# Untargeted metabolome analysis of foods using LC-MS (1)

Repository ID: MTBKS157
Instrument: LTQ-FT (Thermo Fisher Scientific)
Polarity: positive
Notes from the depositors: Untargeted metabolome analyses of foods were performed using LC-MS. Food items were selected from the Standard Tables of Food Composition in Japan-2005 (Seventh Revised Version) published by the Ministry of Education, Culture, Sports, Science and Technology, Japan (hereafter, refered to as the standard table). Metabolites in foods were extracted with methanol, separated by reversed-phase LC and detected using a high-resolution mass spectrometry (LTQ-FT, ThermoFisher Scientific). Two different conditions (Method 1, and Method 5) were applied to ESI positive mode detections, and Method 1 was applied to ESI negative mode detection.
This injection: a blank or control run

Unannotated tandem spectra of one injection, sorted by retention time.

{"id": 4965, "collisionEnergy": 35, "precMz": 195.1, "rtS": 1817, "data": [[137.9,999],[153.9,273],[133.0,113],[195.2,87],[186.0,73],[177.3,63],[88.9,51],[151.2,45],[107.8,27]]}

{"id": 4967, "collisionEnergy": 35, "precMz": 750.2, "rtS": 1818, "data": [[666.3,999]]}

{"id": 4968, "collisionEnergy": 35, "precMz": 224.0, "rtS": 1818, "data": [[182.8,999],[207.0,547],[206.2,373]]}

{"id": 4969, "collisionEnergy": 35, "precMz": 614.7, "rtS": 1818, "data": [[614.8,999],[598.0,835],[429.1,717],[605.9,598],[585.6,538],[419.5,532],[230.2,317]]}

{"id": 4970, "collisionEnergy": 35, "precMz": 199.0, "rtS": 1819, "data": [[157.9,999],[181.0,345],[97.0,292],[106.9,247],[95.0,246],[121.1,237],[82.9,217],[139.2,191],[110.9,188],[93.9,160],[98.0,132],[128.1,129],[93.0,124],[108.9,119],[85.8,113],[180.1,106],[81.0,103],[124.9,100]]}

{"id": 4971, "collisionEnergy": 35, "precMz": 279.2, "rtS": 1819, "data": [[204.8,999],[203.1,40]]}

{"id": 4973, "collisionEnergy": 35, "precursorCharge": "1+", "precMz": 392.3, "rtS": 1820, "data": [[150.1,999],[148.8,868],[278.6,619],[280.2,499],[166.8,471],[167.9,157],[347.3,157]]}

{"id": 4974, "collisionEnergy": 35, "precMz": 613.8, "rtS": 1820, "data": [[595.3,999],[415.6,978],[504.5,527],[513.3,464]]}

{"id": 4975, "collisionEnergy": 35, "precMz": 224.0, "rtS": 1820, "data": [[182.9,999],[206.9,161],[189.1,117],[124.1,97],[50.9,48],[201.0,44],[197.9,41],[181.8,37],[208.5,37]]}

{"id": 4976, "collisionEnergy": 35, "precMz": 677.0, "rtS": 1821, "data": [[655.4,999],[369.4,642],[565.2,260],[641.9,209],[610.1,192]]}

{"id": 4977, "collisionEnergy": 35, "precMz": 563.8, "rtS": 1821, "data": [[255.2,999],[445.6,960],[522.5,598],[483.6,543],[525.0,527],[548.4,424]]}

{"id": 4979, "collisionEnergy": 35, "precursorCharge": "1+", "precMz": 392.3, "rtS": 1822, "data": [[148.9,999],[279.4,646],[261.8,495],[149.9,390],[233.6,338],[280.3,300]]}

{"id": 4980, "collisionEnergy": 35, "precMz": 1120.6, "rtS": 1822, "data": [[990.2,999]]}

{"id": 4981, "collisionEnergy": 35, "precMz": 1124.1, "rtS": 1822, "data": [[340.1,999],[991.2,740]]}

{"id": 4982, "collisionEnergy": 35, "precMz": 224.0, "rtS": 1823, "data": [[182.9,999],[207.0,426],[206.2,218],[200.4,188],[95.1,127],[180.0,69]]}

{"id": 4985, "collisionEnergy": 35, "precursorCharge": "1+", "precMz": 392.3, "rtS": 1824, "data": [[379.1,999],[280.0,951],[350.8,706],[150.0,636],[166.8,625],[149.0,543],[168.2,370],[278.8,306],[261.9,267]]}

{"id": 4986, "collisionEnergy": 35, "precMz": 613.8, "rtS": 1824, "data": [[550.6,999],[572.4,778],[411.3,639],[441.3,525],[602.7,440],[596.3,317],[514.7,282],[380.4,176]]}

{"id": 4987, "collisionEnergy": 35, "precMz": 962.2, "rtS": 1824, "data": [[307.4,999],[504.1,130]]}

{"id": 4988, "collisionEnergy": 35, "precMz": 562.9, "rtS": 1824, "data": [[522.0,999]]}

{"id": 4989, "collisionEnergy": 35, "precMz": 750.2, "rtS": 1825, "data": [[740.6,999],[645.2,588]]}

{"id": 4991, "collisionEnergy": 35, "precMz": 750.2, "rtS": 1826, "data": [[729.5,999]]}

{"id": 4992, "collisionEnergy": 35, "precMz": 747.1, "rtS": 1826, "data": [[533.8,999]]}

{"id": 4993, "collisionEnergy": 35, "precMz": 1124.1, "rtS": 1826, "data": [[596.6,999],[1108.1,732],[892.2,696]]}

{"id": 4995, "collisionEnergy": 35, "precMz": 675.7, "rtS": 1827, "data": [[675.8,999]]}

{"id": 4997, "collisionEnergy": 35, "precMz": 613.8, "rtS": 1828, "data": [[495.1,999],[570.7,379],[481.2,259]]}

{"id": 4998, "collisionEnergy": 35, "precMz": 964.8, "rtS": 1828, "data": [[751.9,999],[920.4,871],[498.7,560]]}

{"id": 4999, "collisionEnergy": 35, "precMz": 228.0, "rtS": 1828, "data": [[186.9,999],[219.9,42]]}

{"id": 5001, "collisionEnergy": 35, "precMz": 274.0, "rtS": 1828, "data": [[255.8,999],[232.8,440],[236.5,437],[231.9,381],[274.1,378],[231.1,332],[203.4,299]]}

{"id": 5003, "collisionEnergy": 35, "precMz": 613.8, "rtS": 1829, "data": [[455.3,999],[595.2,771],[417.5,121]]}

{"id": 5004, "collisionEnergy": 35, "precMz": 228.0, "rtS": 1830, "data": [[186.9,999],[204.9,41]]}

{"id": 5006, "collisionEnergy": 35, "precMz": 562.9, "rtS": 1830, "data": [[518.3,999],[517.4,484],[541.7,471],[339.9,379]]}

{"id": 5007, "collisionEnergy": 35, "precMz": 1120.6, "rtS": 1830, "data": [[528.2,999],[527.5,821]]}

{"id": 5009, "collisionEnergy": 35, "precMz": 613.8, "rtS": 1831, "data": [[598.5,999],[438.0,962],[433.6,560]]}

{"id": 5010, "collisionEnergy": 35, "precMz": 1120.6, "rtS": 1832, "data": [[536.5,999]]}

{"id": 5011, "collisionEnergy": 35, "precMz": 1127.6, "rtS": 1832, "data": [[782.8,999],[716.5,920]]}

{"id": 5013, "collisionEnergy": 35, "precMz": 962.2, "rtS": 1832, "data": [[953.1,999]]}

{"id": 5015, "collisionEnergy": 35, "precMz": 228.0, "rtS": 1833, "data": [[186.9,999],[198.2,52],[210.3,44],[129.0,22]]}

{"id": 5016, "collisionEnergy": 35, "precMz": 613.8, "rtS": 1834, "data": [[605.6,999],[595.0,853],[585.7,483]]}

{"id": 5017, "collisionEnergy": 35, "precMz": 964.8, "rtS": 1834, "data": [[917.1,999]]}

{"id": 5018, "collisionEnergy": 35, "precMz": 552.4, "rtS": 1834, "data": [[354.5,999],[494.6,933],[535.2,664]]}

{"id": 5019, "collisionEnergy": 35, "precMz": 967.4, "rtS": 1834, "data": [[937.6,999],[389.4,880]]}

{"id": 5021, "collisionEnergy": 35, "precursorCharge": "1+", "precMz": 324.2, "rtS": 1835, "data": [[268.2,999],[212.0,38]]}

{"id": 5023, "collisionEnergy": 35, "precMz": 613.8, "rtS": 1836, "data": [[223.2,999],[415.2,803]]}

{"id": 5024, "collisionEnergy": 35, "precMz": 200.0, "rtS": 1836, "data": [[158.9,999],[176.9,36],[80.8,31]]}

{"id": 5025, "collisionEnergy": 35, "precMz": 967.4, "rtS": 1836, "data": [[945.7,999]]}

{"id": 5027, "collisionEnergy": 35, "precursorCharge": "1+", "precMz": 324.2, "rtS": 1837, "data": [[268.2,999]]}

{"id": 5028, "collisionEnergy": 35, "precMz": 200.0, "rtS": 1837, "data": [[158.9,999],[156.8,33]]}

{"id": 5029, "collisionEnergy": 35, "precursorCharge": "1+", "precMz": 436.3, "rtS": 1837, "data": [[391.1,999],[260.6,60],[391.7,28],[394.9,27]]}

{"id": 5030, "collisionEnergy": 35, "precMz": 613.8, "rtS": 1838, "data": [[522.3,999],[283.6,831],[364.2,776],[598.5,707],[595.9,620],[434.7,457],[337.1,301]]}

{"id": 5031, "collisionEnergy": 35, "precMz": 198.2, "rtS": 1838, "data": [[156.8,999],[80.8,630],[93.0,554],[107.0,490],[97.0,482],[179.9,403],[121.1,380],[100.1,339],[71.2,301],[128.3,298],[110.8,286],[125.1,283],[83.0,239],[181.1,239],[103.0,208],[86.0,165],[79.0,159],[124.1,132]]}

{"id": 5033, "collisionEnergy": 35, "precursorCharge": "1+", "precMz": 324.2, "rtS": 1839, "data": [[268.2,999]]}

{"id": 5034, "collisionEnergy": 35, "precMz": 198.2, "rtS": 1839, "data": [[179.9,999],[97.0,812],[82.9,728],[68.8,716],[107.2,609],[80.9,599],[157.0,570],[156.4,491],[121.1,363],[128.3,325],[111.0,303],[114.1,276],[93.2,270],[100.0,188],[72.1,166],[124.9,152],[100.7,151],[163.1,125]]}

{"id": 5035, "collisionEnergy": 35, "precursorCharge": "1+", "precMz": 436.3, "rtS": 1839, "data": [[391.3,999],[390.6,558],[419.2,157],[413.3,91],[152.2,53],[209.3,29]]}

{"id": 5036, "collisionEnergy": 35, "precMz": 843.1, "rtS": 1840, "data": [[824.8,999],[805.4,604],[642.3,354]]}

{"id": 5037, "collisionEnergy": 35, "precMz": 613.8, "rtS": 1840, "data": [[428.5,999],[255.3,582],[432.6,305],[596.6,143]]}

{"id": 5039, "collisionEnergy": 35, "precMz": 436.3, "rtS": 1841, "data": [[391.0,999],[418.2,63],[149.4,54],[198.8,54],[186.8,24]]}

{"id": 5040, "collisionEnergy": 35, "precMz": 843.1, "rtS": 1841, "data": [[420.4,999],[558.7,528]]}

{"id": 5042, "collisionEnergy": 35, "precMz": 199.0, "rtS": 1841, "data": [[82.9,999],[181.1,626],[157.9,606],[163.1,578],[153.0,537],[69.0,481],[107.1,418],[155.1,317],[111.9,305],[135.1,222],[129.1,204],[111.2,194],[164.2,185],[94.7,167],[79.2,157],[109.1,127],[100.1,108],[70.7,102]]}

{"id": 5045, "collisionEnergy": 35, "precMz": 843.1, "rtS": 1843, "data": [[825.0,999],[717.0,629]]}

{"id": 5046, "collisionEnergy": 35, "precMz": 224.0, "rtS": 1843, "data": [[182.8,999],[207.0,83],[195.3,71],[206.0,68],[199.7,67],[125.9,39],[179.9,35]]}

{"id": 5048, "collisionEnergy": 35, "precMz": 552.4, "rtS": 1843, "data": [[226.3,999],[230.6,843],[509.8,582],[297.3,471]]}

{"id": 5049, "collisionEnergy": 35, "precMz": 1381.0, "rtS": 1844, "data": [[426.7,999],[1033.6,191]]}

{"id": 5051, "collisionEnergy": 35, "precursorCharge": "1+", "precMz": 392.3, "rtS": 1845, "data": [[150.0,999],[261.4,732],[166.9,695],[280.2,650],[351.1,531],[278.9,312],[264.5,211],[375.5,202],[148.9,185],[276.4,154],[257.7,136],[347.2,125],[287.2,96],[374.1,88],[318.9,79]]}

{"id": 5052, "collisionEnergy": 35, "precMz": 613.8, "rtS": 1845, "data": [[568.2,999],[614.0,366],[236.5,359],[524.1,240],[575.7,154],[288.3,140],[596.3,119],[486.2,112]]}

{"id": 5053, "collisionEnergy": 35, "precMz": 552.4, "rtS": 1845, "data": [[439.2,999],[516.0,506],[516.9,426],[533.8,231],[457.8,191],[418.9,175]]}

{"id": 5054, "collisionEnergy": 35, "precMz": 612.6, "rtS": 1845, "data": [[576.1,999],[359.5,831]]}

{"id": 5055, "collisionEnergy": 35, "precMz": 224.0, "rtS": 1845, "data": [[183.0,999],[207.2,667],[182.4,145],[167.8,124],[193.2,88],[206.0,82],[200.9,60],[139.0,58],[166.0,50]]}

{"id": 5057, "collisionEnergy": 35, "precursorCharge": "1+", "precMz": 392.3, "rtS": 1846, "data": [[149.4,999],[279.5,807],[280.3,642],[166.9,401]]}

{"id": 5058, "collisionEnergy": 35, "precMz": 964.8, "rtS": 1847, "data": [[779.4,999],[867.4,319],[772.5,233],[946.7,176]]}

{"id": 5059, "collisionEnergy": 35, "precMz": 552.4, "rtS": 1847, "data": [[505.4,999]]}

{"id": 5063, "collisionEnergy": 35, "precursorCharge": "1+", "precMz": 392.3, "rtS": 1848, "data": [[261.6,999],[342.5,925],[279.8,901],[149.2,863],[279.0,825],[167.1,786],[150.1,459]]}

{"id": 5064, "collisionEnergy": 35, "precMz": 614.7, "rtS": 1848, "data": [[600.4,999],[597.3,579],[568.2,486]]}

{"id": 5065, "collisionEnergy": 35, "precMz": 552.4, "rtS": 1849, "data": [[552.4,999],[535.4,930],[523.9,566]]}

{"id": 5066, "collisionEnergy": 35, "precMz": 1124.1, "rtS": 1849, "data": [[1094.0,999]]}
